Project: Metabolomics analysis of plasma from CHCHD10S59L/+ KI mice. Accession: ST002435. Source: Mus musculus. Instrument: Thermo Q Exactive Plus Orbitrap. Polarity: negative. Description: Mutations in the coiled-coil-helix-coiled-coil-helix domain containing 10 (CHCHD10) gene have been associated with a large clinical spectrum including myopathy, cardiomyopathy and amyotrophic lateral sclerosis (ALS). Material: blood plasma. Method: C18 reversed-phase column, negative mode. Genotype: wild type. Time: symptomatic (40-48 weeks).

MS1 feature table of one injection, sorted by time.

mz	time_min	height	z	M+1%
297.005	0.94	1.9e5	-	-
344.937	0.94	1.9e5	-	-
171.077	0.95	8.8e5	-	-
196.894	0.95	7.3e5	-	-
232.902	0.95	7.1e5	-	-
295.006	0.95	6.5e5	-	-
172.898	0.95	4.4e5	-	-
261.806	0.95	4.0e5	-	-
433.003	0.95	3.9e5	-	-
383.967	0.95	3.9e5	-	-
302.993	0.95	3.8e5	-	-
357.009	0.95	3.5e5	-	-
247.094	0.95	3.2e5	-	-
448.978	0.95	2.8e5	-	-
321.809	0.95	2.7e5	-	-
437.910	0.95	1.9e5	-	-
225.828	0.95	1.9e5	-	-
178.843	0.95	6.5e5	-	-
319.812	0.95	3.8e5	-	-
98.973	0.95	2.9e5	-	-
80.974	0.95	2.5e5	-	-
198.917	0.95	2.3e5	-	-
158.924	0.95	2.2e5	-	-
333.004	0.95	1.7e5	-	-
293.992	0.95	1.6e5	-	-
180.841	0.95	5.7e5	-	-
158.846	0.95	3.6e5	-	-
156.865	0.95	3.2e5	-	-
446.674	0.95	1.9e5	-	-
202.802	0.96	3.5e5	-	-
102.018	0.96	5.4e5	-	-
138.895	0.96	1.9e5	-	-
165.843	0.97	3.9e5	-	-
159.844	0.97	2.3e5	-	-
176.836	0.97	9.1e5	-	-
138.889	0.97	7.7e5	-	-
373.001	0.97	4.1e5	-	-
170.847	0.97	2.0e5	-	-
211.805	0.98	7.9e5	-	-
213.802	0.98	2.3e5	-	-
388.975	0.98	2.3e5	-	-
208.811	0.98	1.9e5	-	-
237.765	0.99	5.8e5	-	-
175.839	0.99	3.1e5	-	-
207.811	0.99	1.1e6	-	-
283.710	0.99	5.8e5	-	-
289.703	0.99	4.8e5	-	-
247.750	0.99	3.1e5	-	-
151.873	0.99	2.3e5	-	-
210.808	0.99	1.8e5	-	-
163.839	1.00	2.1e5	-	-
206.789	1.00	2.0e5	-	-
204.791	1.00	1.6e5	-	-
152.871	1.01	3.0e5	-	-
249.789	1.01	2.2e5	-	-
253.784	1.01	1.9e5	-	-
173.842	1.01	3.7e5	-	-
169.833	1.02	1.6e5	-	-
125.872	1.02	6.7e5	-	-
154.868	1.02	5.4e5	-	-
244.756	1.02	2.1e5	-	-
251.787	1.03	3.2e5	-	-
119.034	1.04	8.0e5	-	-
341.684	1.04	4.2e5	-	-
161.856	1.04	1.8e5	-	-
203.844	1.04	4.3e5	-	-
524.477	1.04	1.8e5	-	-
522.479	1.04	1.7e5	-	-
478.530	1.04	6.4e5	-	-
476.533	1.04	4.7e5	-	-
146.081	1.05	3.4e5	-	-
482.524	1.05	2.9e5	-	-
118.898	1.05	2.1e5	-	-
342.681	1.05	1.8e5	-	-
133.013	1.05	7.6e5	-	-
339.686	1.05	2.2e5	-	-
422.677	1.05	1.7e5	-	-
480.527	1.06	5.7e5	-	-
181.838	1.06	3.6e5	-	-
474.536	1.06	2.1e5	-	-
436.577	1.07	1.0e6	-	-
128.034	1.07	1.6e5	-	-
124.890	1.07	5.0e5	-	-
416.609	1.07	3.8e5	-	-
156.895	1.07	3.4e5	-	-
168.831	1.07	3.3e5	-	-
141.867	1.07	2.9e5	-	-
211.830	1.07	2.6e5	-	-
159.859	1.08	1.0e6	-	-
177.844	1.08	8.8e5	-	-
179.841	1.08	8.7e5	-	-
173.056	1.08	7.2e5	-	-
430.586	1.08	6.7e5	-	-
166.835	1.08	6.5e5	-	-
438.574	1.08	4.8e5	-	-
418.606	1.08	4.0e5	-	-
314.736	1.08	3.7e5	-	-
420.603	1.08	3.4e5	-	-
219.862	1.08	3.2e5	-	-
415.648	1.08	3.0e5	-	-
